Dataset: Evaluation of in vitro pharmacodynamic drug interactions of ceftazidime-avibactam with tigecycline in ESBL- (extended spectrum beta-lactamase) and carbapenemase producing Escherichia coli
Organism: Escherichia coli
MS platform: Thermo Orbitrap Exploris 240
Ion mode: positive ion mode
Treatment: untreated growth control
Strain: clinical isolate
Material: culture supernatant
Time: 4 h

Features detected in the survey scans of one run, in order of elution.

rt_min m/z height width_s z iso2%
10.67 288.2162 7.7e5 19 1 -
10.67 288.1856 5.2e5 9 - -
10.67 495.2665 5.2e5 7 - -
10.68 288.1940 2.3e6 8 - -
10.68 70.0638 1.5e6 10 - -
10.68 323.1840 1.2e6 10 - -
10.70 150.0581 4.3e6 19 - -
10.70 72.0806 4.3e6 10 - -
10.70 288.2131 1.9e6 24 1 79
10.70 612.2977 6.8e5 20 1 -
10.71 120.0806 1.7e6 98 - -
10.71 310.1844 8.2e5 15 1 -
10.71 609.3819 7.9e5 8 1 -
10.71 322.1765 6.2e5 6 - -
10.73 86.0962 6.0e6 11 - -
10.73 289.1999 4.6e6 23 1 6
10.73 150.0584 3.6e6 5 - -
10.73 575.3978 1.4e6 9 1 -
10.73 324.1933 1.1e6 9 - -
10.73 272.1349 8.8e5 6 - -
10.73 322.1740 6.9e5 10 - -
10.73 72.0512 5.8e5 23 - -
10.74 176.1028 4.5e6 7 1 -
10.74 203.1500 2.4e6 10 1 -
10.74 189.0868 1.4e6 6 - -
10.74 362.1554 9.6e5 7 1 -
10.74 198.0847 5.4e5 6 - -
10.76 159.0762 3.5e6 6 1 -
10.76 259.2124 5.9e5 11 - -
10.78 290.2085 1.2e6 9 - -
10.79 376.1710 7.6e5 10 1 -
10.81 86.0962 6.0e6 10 - -
10.81 274.1871 4.4e6 10 1 -
10.81 72.0806 3.8e6 13 - -
10.81 603.3337 3.2e6 7 1 7
10.81 519.3857 1.4e6 5 1 -
10.81 467.2605 9.1e5 7 - -
10.81 282.1786 7.1e5 8 - -
10.81 186.6221 5.4e5 12 - -
10.81 658.4344 5.2e5 12 1 -
